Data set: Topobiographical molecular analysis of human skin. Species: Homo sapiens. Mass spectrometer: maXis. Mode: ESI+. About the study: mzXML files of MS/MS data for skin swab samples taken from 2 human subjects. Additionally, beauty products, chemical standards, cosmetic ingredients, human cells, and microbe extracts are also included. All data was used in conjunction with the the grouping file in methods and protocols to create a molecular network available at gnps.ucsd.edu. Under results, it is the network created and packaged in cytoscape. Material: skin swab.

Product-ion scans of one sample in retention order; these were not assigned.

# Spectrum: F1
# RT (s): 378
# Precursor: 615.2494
# M/Z	INTENSITY
337.104	100
595.394	23
407.296	14
577.380	13
596.400	10
319.225	10
338.108	8
227.129	8
265.157	8
335.215	7

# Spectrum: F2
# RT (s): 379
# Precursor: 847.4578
# M/Z	INTENSITY
847.468	100
429.173	21
405.134	19
497.313	15
484.366	14
591.228	13
227.125	13
313.272	13
502.389	12
245.140	10

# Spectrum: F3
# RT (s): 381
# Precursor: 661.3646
# M/Z	INTENSITY
365.135	100
366.136	20
379.152	10
455.314	8
627.313	8
184.069	7
227.118	7
641.402	7
208.034	6
644.441	6

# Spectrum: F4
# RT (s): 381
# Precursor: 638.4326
# M/Z	INTENSITY
638.439	100
184.071	72
137.133	9
185.076	7
125.000	6
209.152	5
486.751	5
635.416	5
321.173	5
127.079	5

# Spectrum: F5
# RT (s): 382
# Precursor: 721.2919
# M/Z	INTENSITY
379.149	100
365.134	73
366.137	28
380.151	25
184.070	19
705.481	14
163.075	13
479.331	13
705.430	12
687.438	11

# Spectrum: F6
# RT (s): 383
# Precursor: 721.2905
# M/Z	INTENSITY
379.150	100
365.137	64
705.468	26
366.140	19
380.153	18
147.079	15
227.123	15
706.487	14
359.170	13
701.408	11

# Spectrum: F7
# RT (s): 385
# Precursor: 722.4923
# M/Z	INTENSITY
365.133	100
379.151	99
184.074	74
380.152	38
367.149	21
419.238	21
720.436	21
124.999	20
705.421	19
366.133	17

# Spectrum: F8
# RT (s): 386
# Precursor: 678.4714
# M/Z	INTENSITY
365.133	100
337.105	51
366.139	35
678.481	20
338.109	14
661.447	6
105.032	6
184.076	5
533.318	5
676.490	5

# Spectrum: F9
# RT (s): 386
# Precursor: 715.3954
# M/Z	INTENSITY
455.371	100
456.378	25
457.376	11
458.380	7
375.251	7
425.251	7
119.085	6
683.446	6
663.487	6
681.477	6

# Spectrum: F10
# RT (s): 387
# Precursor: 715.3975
# M/Z	INTENSITY
455.374	100
375.251	45
457.376	24
365.132	23
349.173	21
456.376	21
715.399	17
712.549	16
713.348	14
227.124	13

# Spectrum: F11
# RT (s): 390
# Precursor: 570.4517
# M/Z	INTENSITY
570.456	100
553.426	38
568.441	36
371.225	27
554.431	14
272.258	13
537.328	8
353.217	8
166.082	7
472.301	7

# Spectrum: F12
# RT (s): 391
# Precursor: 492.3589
# M/Z	INTENSITY
483.676	100
486.154	36
484.178	32
490.136	25
133.038	25
484.682	17
475.168	16
102.030	16
345.113	16
384.095	15

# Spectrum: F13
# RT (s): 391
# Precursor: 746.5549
# M/Z	INTENSITY
729.019	100
483.026	65
730.017	49
125.006	27
745.013	26
744.888	26
183.077	25
744.021	23
411.068	22
710.976	21

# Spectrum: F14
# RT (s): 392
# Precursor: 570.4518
# M/Z	INTENSITY
553.036	100
370.964	51
554.040	39
568.036	33
551.030	29
132.990	24
220.980	21
271.069	20
326.970	19
471.953	16

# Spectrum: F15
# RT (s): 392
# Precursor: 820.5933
# M/Z	INTENSITY
817.012	100
802.993	84
818.808	73
365.876	65
818.013	63
306.965	57
817.897	51
132.990	50
804.013	50
226.894	48

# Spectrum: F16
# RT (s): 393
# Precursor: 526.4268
# M/Z	INTENSITY
509.042	100
326.966	32
176.985	25
510.045	23
507.016	15
132.991	14
244.961	14
226.964	12
524.038	11
271.072	10

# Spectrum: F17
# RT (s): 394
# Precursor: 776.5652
# M/Z	INTENSITY
774.016	100
759.003	96
760.011	73
773.016	71
257.064	67
775.027	63
220.983	59
715.018	55
132.990	53
468.544	51

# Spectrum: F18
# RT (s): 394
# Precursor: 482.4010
# M/Z	INTENSITY
465.047	100
282.973	43
466.047	37
463.033	26
176.983	22
132.990	20
315.067	19
271.067	10
220.982	10
141.015	9

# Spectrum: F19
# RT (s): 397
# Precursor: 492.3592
# M/Z	INTENSITY
483.505	100
484.008	43
485.983	26
392.468	25
484.506	24
132.990	17
394.947	15
176.986	14
486.487	13
489.978	12

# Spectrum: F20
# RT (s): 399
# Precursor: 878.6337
# M/Z	INTENSITY
861.003	100
132.990	79
862.007	54
176.988	24
796.987	21
156.987	19
352.981	19
863.009	19
224.994	18
874.969	18

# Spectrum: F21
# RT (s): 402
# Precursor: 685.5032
# M/Z	INTENSITY
502.951	100
132.990	87
176.985	63
220.980	56
315.061	43
264.975	35
271.071	35
308.973	29
227.072	26
503.948	26

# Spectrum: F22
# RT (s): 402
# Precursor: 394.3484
# M/Z	INTENSITY
194.983	100
377.056	78
378.062	34
132.989	21
195.986	14
176.984	9
379.060	8
106.991	7
157.990	4
247.736	4

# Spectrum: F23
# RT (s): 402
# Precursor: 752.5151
# M/Z	INTENSITY
750.983	100
748.038	11
749.042	4

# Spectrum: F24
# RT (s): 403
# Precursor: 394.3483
# M/Z	INTENSITY
194.983	100
377.058	74
132.990	21
378.059	17
150.989	13
195.989	9
113.050	8
176.986	8
183.079	7
106.996	4

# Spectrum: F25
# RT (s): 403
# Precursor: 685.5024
# M/Z	INTENSITY
132.991	100
220.981	74
176.984	60
502.951	54
396.957	35
127.060	32
503.948	32
117.009	30
315.062	30
264.976	25

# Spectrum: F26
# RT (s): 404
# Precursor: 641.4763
# M/Z	INTENSITY
324.967	100
336.863	98
132.991	73
458.952	61
176.985	51
622.985	45
315.065	37
623.997	37
220.979	30
325.968	28

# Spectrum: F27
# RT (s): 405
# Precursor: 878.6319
# M/Z	INTENSITY
861.309	100
271.161	28
862.312	28
133.037	28
355.155	27
333.176	26
863.316	25
579.100	24
258.862	21
195.053	20

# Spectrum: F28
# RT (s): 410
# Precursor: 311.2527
# M/Z	INTENSITY
311.254	100
309.129	10
149.061	8
230.152	8
133.102	8
163.027	8
292.177	8
280.197	7
211.016	7
207.132	7

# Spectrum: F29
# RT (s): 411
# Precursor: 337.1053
# M/Z	INTENSITY
337.102	100
127.072	4
264.176	4
100.989	4
303.180	4
335.176	4
151.094	4
182.116	4
308.898	4
111.039	3

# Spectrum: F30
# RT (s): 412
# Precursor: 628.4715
# M/Z	INTENSITY
413.376	100
414.379	32
395.365	26
432.393	17
396.369	15
131.085	14
431.389	14
337.106	13
109.099	12
625.319	12

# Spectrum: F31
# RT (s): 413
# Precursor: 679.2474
# M/Z	INTENSITY
365.134	100
337.104	66
366.139	31
338.109	18
367.144	11
677.490	8
493.352	8
663.436	8
677.455	8
677.417	7

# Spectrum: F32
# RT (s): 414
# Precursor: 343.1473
# M/Z	INTENSITY
163.074	100
105.032	34
164.075	20
106.037	13
341.257	8
310.672	6
340.728	6
333.210	5
203.174	5
87.942	5

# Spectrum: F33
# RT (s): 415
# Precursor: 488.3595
# M/Z	INTENSITY
488.362	100
153.090	17
163.075	15
251.159	14
469.324	13
171.142	12
217.155	11
111.081	11
443.347	11
119.085	10

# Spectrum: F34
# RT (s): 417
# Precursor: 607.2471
# M/Z	INTENSITY
163.074	100
105.034	42
365.136	30
221.114	26
366.135	22
164.074	15
267.153	15
411.356	12
419.331	12
427.170	10

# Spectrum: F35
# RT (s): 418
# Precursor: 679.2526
# M/Z	INTENSITY
365.134	100
337.101	51
366.136	30
338.106	13
157.106	6
368.130	6
676.459	6
498.370	5
137.131	5
339.110	5

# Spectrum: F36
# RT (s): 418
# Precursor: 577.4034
# M/Z	INTENSITY
397.346	100
575.414	85
398.352	17
365.132	15
337.105	14
415.358	10
105.069	7
261.112	7
416.355	7
399.353	7

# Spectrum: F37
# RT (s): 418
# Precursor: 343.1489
# M/Z	INTENSITY
163.074	100
105.032	50
164.080	10
341.285	8
106.038	6
285.151	6
174.104	6
333.701	6
267.226	6
323.187	6

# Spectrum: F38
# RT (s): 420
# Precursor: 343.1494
# M/Z	INTENSITY
163.074	100
105.033	66
164.079	10
302.174	6
301.176	6
109.103	5
165.079	5
219.116	5
237.224	5
309.215	5

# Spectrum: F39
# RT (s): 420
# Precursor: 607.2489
# M/Z	INTENSITY
163.075	100
105.033	29
366.137	19
221.119	16
445.365	11
106.037	11
164.078	11
365.137	9
267.157	8
593.439	7

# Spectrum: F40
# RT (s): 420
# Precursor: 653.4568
# M/Z	INTENSITY
337.105	100
653.462	66
338.107	17
483.366	10
365.131	9
133.086	8
366.143	7
339.112	7
647.433	7
651.450	6

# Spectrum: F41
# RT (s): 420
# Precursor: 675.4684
# M/Z	INTENSITY
365.135	100
337.103	50
675.472	16
163.071	14
366.137	10
338.105	9
343.156	9
673.412	8
360.181	7
673.448	6

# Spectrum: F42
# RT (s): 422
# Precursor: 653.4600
# M/Z	INTENSITY
337.104	100
338.104	24
365.137	22
653.458	18
484.366	13
483.366	10
366.142	8
311.253	5
227.124	5
339.104	5

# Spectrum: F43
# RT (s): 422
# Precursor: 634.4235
# M/Z	INTENSITY
631.452	100
631.952	55
632.447	44
634.431	34
631.244	32
337.100	25
133.088	25
209.157	20
622.925	17
409.122	13

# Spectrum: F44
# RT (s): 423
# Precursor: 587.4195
# M/Z	INTENSITY
587.421	100
578.908	20
102.068	8
579.413	6
480.806	6
131.070	6
133.086	5
411.358	5
579.915	5
584.461	5

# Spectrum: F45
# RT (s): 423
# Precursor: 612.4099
# M/Z	INTENSITY
395.364	100
609.433	47
609.941	31
396.368	30
612.410	23
610.435	18
397.371	14
601.432	9
447.379	9
267.154	9

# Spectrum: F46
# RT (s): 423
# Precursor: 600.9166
# M/Z	INTENSITY
365.134	100
261.111	30
366.139	24
600.917	22
598.366	15
164.077	14
256.262	13
563.406	12
598.419	11
598.909	11

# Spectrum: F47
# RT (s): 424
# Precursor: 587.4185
# M/Z	INTENSITY
587.424	100
133.087	20
579.410	10
578.908	10
177.102	6
581.899	6
365.130	6
480.811	6
580.420	5
377.216	5

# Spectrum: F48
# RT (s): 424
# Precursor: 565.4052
# M/Z	INTENSITY
565.411	100
556.896	19
133.086	11
557.399	11
337.104	7
177.110	7
557.904	6
221.136	6
563.350	5
559.887	4

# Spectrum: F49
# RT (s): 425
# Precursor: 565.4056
# M/Z	INTENSITY
565.411	100
556.898	21
557.401	11
559.370	8
365.132	8
557.904	7
133.085	7
102.066	6
563.389	6
563.355	5

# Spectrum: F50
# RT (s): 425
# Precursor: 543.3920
# M/Z	INTENSITY
543.396	100
534.882	24
535.385	14
133.085	12
177.110	10
537.363	6
377.221	5
437.274	4
523.373	4
436.776	4

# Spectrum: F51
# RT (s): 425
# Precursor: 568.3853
# M/Z	INTENSITY
565.409	100
565.911	74
568.390	53
566.409	45
557.397	30
556.895	29
557.901	19
559.379	18
133.084	14
535.333	12

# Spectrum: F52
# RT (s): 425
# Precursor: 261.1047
# M/Z	INTENSITY
261.108	100
227.160	15
189.126	9
113.055	7
105.067	7
109.024	7
207.135	7
109.058	6
188.116	6
161.127	6

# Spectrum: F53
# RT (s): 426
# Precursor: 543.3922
# M/Z	INTENSITY
543.397	100
534.881	39
535.382	26
537.364	15
535.883	13
527.383	6
227.126	6
327.757	5
133.085	5
525.382	5

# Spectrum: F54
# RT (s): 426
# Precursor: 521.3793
# M/Z	INTENSITY
521.383	100
512.870	47
513.371	28
513.874	17
515.348	10
515.853	8
177.110	8
133.083	8
124.077	4
199.120	4

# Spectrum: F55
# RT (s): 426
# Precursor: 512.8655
# M/Z	INTENSITY
512.870	100
133.086	26
414.762	23
95.086	15
177.111	14
497.389	14
185.117	13
351.201	13
285.281	12
504.862	12

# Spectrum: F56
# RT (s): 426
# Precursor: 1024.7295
# M/Z	INTENSITY
1024.735	100
123.079	9
1021.620	5
567.324	5
828.029	5
245.064	5
497.326	5
225.130	4
231.139	4
273.104	4

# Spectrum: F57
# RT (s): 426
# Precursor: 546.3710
# M/Z	INTENSITY
543.398	100
543.900	57
546.367	44
544.402	38
534.883	33
337.101	28
535.390	22
535.885	19
537.357	15
261.104	13

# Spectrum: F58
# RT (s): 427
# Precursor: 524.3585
# M/Z	INTENSITY
521.884	100
521.385	97
512.872	58
524.361	48
522.389	36
513.372	35
515.350	30
513.870	22
133.086	14
515.851	14

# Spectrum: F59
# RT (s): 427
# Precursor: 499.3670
# M/Z	INTENSITY
499.371	100
490.858	74
491.360	48
493.334	12
133.086	12
491.859	9
493.836	8
337.106	6
285.273	5
395.220	5

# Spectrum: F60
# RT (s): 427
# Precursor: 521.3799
# M/Z	INTENSITY
521.384	100
512.868	59
513.369	18
513.876	18
515.349	13
133.086	8
111.074	7
490.857	7
307.267	6
147.118	6

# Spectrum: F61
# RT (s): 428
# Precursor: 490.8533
# M/Z	INTENSITY
490.859	100
482.344	32
177.108	19
384.240	18
392.749	16
285.276	16
149.059	15
102.071	14
328.260	13
393.752	13

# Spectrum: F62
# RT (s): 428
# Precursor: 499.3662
# M/Z	INTENSITY
499.372	100
490.858	73
491.359	47
491.856	17
493.332	17
261.108	12
221.139	7
285.277	7
493.840	7
492.357	6

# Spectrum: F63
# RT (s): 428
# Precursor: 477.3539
# M/Z	INTENSITY
468.846	100
477.359	91
469.346	75
471.321	28
471.824	23
469.848	21
133.085	12
177.111	10
373.209	10
460.323	9

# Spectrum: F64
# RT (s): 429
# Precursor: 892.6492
# M/Z	INTENSITY
892.655	100
875.631	6
133.085	3
876.630	2
177.116	2
877.620	2
353.216	2
221.134	1
285.282	1
878.626	1

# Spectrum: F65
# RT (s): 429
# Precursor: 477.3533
# M/Z	INTENSITY
468.843	100
477.358	59
469.343	58
471.325	19
362.219	19
133.086	17
471.817	17
461.334	13
370.734	12
210.113	11

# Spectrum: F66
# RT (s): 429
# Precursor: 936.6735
# M/Z	INTENSITY
936.686	100
934.574	11
933.570	9
919.650	8
145.075	7
759.611	7
329.292	6
826.108	6
723.458	6
920.664	6

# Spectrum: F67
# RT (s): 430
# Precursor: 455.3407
# M/Z	INTENSITY
446.830	100
449.309	39
455.345	38
447.331	34
348.722	25
447.831	15
449.810	14
340.208	12
133.087	11
199.124	9

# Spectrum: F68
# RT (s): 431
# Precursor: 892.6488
# M/Z	INTENSITY
892.656	100
875.632	5
890.585	5
133.085	3
889.559	3
365.140	3
281.063	3
877.618	2
889.645	2
239.150	2

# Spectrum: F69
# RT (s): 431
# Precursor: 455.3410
# M/Z	INTENSITY
446.830	100
455.344	82
447.330	72
447.833	39
449.309	32
133.087	25
421.342	21
340.208	21
448.329	18
325.283	17

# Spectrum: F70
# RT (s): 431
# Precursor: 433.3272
# M/Z	INTENSITY
424.818	100
425.317	92
427.295	46
433.328	39
427.797	26
329.188	20
318.194	18
428.298	13
333.182	10
416.304	10

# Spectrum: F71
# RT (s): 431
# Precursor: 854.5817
# M/Z	INTENSITY
854.588	100
850.635	32
851.636	18
852.628	6
511.354	5
852.417	5
852.514	5
515.367	5
159.123	4
667.140	4

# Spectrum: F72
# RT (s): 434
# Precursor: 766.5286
# M/Z	INTENSITY
766.536	100
762.589	39
763.586	36
763.490	22
449.304	19
423.297	16
237.172	14
515.757	13
107.088	13
121.099	13

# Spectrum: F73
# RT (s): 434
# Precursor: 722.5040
# M/Z	INTENSITY
722.510	100
719.559	15
718.560	12
381.105	6
701.525	5
702.525	5
283.257	5
337.104	5
267.169	4
719.428	4

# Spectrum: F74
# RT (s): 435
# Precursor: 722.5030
# M/Z	INTENSITY
722.507	100
718.552	29
719.554	28
719.439	15
719.483	12
542.915	11
720.432	11
283.267	11
186.114	10
187.114	10

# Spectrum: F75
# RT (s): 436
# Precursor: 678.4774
# M/Z	INTENSITY
678.482	100
365.134	91
337.101	73
366.137	29
338.103	13
674.529	10
675.535	8
435.322	6
642.443	5
107.047	4

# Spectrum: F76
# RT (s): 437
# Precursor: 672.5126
# M/Z	INTENSITY
655.496	100
656.508	77
337.105	48
657.507	46
163.072	40
619.450	40
221.137	35
343.155	31
283.170	30
329.300	30

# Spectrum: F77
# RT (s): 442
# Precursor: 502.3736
# M/Z	INTENSITY
502.381	100
313.267	22
261.112	20
470.355	18
483.353	17
469.345	16
337.101	15
202.175	14
191.108	13
458.380	13

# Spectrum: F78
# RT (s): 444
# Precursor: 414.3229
# M/Z	INTENSITY
414.326	100
395.372	40
117.077	32
199.142	28
181.165	26
228.995	26
158.102	24
205.126	24
257.188	24
251.134	23

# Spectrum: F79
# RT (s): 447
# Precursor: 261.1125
# M/Z	INTENSITY
207.135	100
208.038	83
225.141	64
191.111	61
203.059	61
223.062	61
121.969	58
139.108	58
259.095	58
165.921	56

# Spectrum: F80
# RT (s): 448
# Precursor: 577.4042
# M/Z	INTENSITY
337.101	100
577.408	93
261.107	66
365.134	65
309.276	57
338.104	32
568.901	26
366.134	24
569.407	22
575.383	16

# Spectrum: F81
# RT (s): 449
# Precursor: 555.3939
# M/Z	INTENSITY
555.399	100
309.277	65
546.884	29
310.279	18
547.386	15
547.892	14
313.273	14
521.376	13
133.086	10
539.404	9

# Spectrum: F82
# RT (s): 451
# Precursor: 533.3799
# M/Z	INTENSITY
533.381	100
309.277	51
525.367	39
524.870	38
527.347	25
310.282	19
531.350	14
133.083	11
525.877	10
527.846	10

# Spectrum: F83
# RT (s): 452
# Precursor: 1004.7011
# M/Z	INTENSITY
1004.707	100
309.277	79
310.280	20
987.671	9
343.151	7
1001.620	6
139.070	5
481.379	5
600.395	5
988.687	5

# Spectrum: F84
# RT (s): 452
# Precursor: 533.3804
# M/Z	INTENSITY
533.384	100
309.275	63
525.364	38
310.280	33
524.865	29
313.273	28
531.337	24
531.374	19
525.870	18
275.149	17

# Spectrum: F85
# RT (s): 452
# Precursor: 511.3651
# M/Z	INTENSITY
309.279	100
511.367	92
502.860	44
506.343	25
503.355	23
505.324	22
503.855	20
312.293	18
505.824	18
495.342	17

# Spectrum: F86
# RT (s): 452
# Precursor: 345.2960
# M/Z	INTENSITY
163.074	100
105.032	49
164.078	27
149.060	16
327.290	13
160.070	9
240.237	9
304.050	9
106.032	8
108.090	8

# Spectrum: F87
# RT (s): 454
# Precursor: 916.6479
# M/Z	INTENSITY
309.280	100
916.657	95
310.278	35
899.641	9
109.102	6
639.353	6
135.162	6
319.012	6
745.356	6
161.098	6

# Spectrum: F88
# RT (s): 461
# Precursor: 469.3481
# M/Z	INTENSITY
213.245	100
157.185	85
175.209	79
183.216	55
361.312	53
179.173	51
177.206	49
427.377	49
96.103	47
225.216	47

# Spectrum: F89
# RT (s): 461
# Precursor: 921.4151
# M/Z	INTENSITY
177.203	100
105.098	90
545.581	50
918.050	40
566.318	32
799.891	29
919.054	29
106.102	29
546.295	29
678.402	28

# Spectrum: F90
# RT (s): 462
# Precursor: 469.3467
# M/Z	INTENSITY
453.479	100
467.492	35
157.137	33
233.151	33
451.497	32
261.191	27
425.477	27
239.219	26
201.218	25
213.181	24

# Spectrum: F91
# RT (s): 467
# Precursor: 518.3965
# M/Z	INTENSITY
245.137	100
313.271	97
227.126	68
483.364	47
314.275	20
243.121	19
246.140	17
481.348	16
484.370	16
485.382	7

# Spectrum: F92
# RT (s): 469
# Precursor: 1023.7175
# M/Z	INTENSITY
521.346	100
523.358	95
522.345	50
524.359	38
313.270	9
525.363	8
245.141	7
246.138	6
520.418	5
209.076	4

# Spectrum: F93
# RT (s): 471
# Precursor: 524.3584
# M/Z	INTENSITY
524.362	100
509.384	34
227.126	33
245.135	24
163.070	17
521.219	17
339.291	16
246.153	13
508.360	13
499.314	12

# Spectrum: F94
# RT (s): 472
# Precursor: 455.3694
# M/Z	INTENSITY
455.368	100
239.235	23
199.133	17
435.315	15
437.340	12
95.087	11
125.095	11
313.273	10
109.103	10
119.084	10

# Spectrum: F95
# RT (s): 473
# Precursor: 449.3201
# M/Z	INTENSITY
449.322	100
447.333	11
187.021	9
284.251	9
303.232	9
155.091	8
156.108	8
147.115	8
229.193	8
169.126	8

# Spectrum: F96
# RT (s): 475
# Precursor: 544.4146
# M/Z	INTENSITY
509.382	100
245.136	50
227.126	47
339.288	28
510.390	27
511.389	13
340.292	11
508.360	10
171.099	10
507.367	9

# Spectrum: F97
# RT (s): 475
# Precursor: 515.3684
# M/Z	INTENSITY
515.374	100
247.168	44
437.338	39
481.390	34
395.325	31
455.353	30
191.178	29
233.152	24
187.145	24
203.177	21

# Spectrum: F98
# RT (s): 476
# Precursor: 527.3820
# M/Z	INTENSITY
509.380	100
467.352	74
227.127	65
449.341	49
468.356	46
245.135	45
357.238	41
450.342	35
187.146	34
151.111	33

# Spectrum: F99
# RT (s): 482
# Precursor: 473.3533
# M/Z	INTENSITY
427.354	100
428.357	36
121.098	20
471.358	18
231.212	16
133.102	14
163.143	14
453.359	14
455.345	13
205.196	13

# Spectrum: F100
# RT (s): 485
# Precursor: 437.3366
# M/Z	INTENSITY
437.339	100
251.142	9
173.125	8
239.141	7
240.148	6
325.277	5
421.348	5
97.099	5
319.708	5
91.055	5

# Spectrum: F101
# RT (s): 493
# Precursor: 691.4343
# M/Z	INTENSITY
691.439	100
653.456	6
209.077	5
483.365	4
416.234	4
689.422	4
125.095	4
414.221	4
689.477	4
227.125	4

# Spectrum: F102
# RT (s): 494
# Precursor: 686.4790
# M/Z	INTENSITY
483.367	100
413.216	97
415.230	91
481.346	81
686.486	77
397.223	75
227.128	74
669.459	73
414.218	62
653.459	54

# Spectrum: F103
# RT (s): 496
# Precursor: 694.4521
# M/Z	INTENSITY
694.457	100
691.468	14
125.096	12
211.091	9
365.126	8
691.429	8
415.230	8
109.101	7
692.495	7
678.458	7

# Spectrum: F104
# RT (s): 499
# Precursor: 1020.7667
# M/Z	INTENSITY
1020.773	100
1017.699	16
507.360	13
299.140	12
477.350	12
365.144	12
679.466	12
508.368	11
147.079	10
191.111	10

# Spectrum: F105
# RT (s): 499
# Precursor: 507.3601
# M/Z	INTENSITY
507.366	100
227.126	10
466.400	9
142.116	9
175.078	9
267.149	9
109.099	8
173.149	8
267.111	8
399.214	8

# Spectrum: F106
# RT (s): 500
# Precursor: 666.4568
# M/Z	INTENSITY
666.460	100
663.473	24
664.481	13
599.424	10
628.476	10
600.424	8
183.142	8
477.357	8
359.220	8
121.103	7

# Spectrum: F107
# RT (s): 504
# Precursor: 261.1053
# M/Z	INTENSITY
261.107	100
127.110	10
228.168	6
161.131	5
125.100	5
209.154	5
210.147	5
216.173	5
165.125	5
109.099	4

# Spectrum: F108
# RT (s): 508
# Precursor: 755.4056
# M/Z	INTENSITY
365.135	100
366.138	36
193.122	16
752.065	14
719.516	12
751.593	12
227.123	11
753.072	11
153.087	10
116.117	10

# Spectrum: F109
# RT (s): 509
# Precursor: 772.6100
# M/Z	INTENSITY
772.612	100
431.318	17
337.100	14
347.240	13
491.293	13
121.104	12
339.182	12
423.351	11
720.559	11
159.121	11

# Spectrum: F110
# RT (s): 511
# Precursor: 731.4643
# M/Z	INTENSITY
731.471	100
728.593	26
729.587	15
729.453	12
454.249	11
337.100	10
249.107	10
711.557	9
311.219	8
570.457	8

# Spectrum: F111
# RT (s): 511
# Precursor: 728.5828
# M/Z	INTENSITY
728.583	100
227.126	73
453.247	63
249.111	33
228.124	28
521.385	28
484.377	25
109.101	20
209.113	20
285.157	19

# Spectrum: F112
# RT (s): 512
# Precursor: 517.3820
# M/Z	INTENSITY
517.384	100
515.372	11
261.140	7
515.422	6
177.089	6
122.105	5
143.106	5
165.120	5
471.407	5
96.926	4

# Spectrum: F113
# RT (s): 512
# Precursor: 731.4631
# M/Z	INTENSITY
731.470	100
728.593	16
249.104	14
149.094	13
337.108	13
529.352	12
568.493	12
711.556	11
233.114	11
267.163	11

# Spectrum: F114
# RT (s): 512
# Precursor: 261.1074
# M/Z	INTENSITY
261.108	100
259.094	10
209.150	10
227.162	8
205.086	7
210.168	7
151.108	6
253.905	6
217.878	6
259.146	6

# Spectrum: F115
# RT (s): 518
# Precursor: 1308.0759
# M/Z	INTENSITY
451.354	100
879.719	74
880.724	47
469.364	27
452.356	26
881.726	17
470.369	8
453.361	4
429.376	4

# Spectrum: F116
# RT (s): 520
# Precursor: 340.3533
# M/Z	INTENSITY
340.355	100
163.075	27
338.107	22
105.033	11
338.327	3
181.157	3
237.217	3
199.097	3
109.062	2
195.164	2

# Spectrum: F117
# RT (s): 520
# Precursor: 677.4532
# M/Z	INTENSITY
365.135	100
337.105	64
677.457	44
366.139	30
283.261	29
338.108	16
284.268	10
340.353	9
675.471	7
640.490	7

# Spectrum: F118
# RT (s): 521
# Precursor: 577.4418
# M/Z	INTENSITY
577.444	100
337.101	27
365.137	25
568.934	21
569.439	21
269.721	20
115.110	18
575.390	13
117.091	13
237.107	12
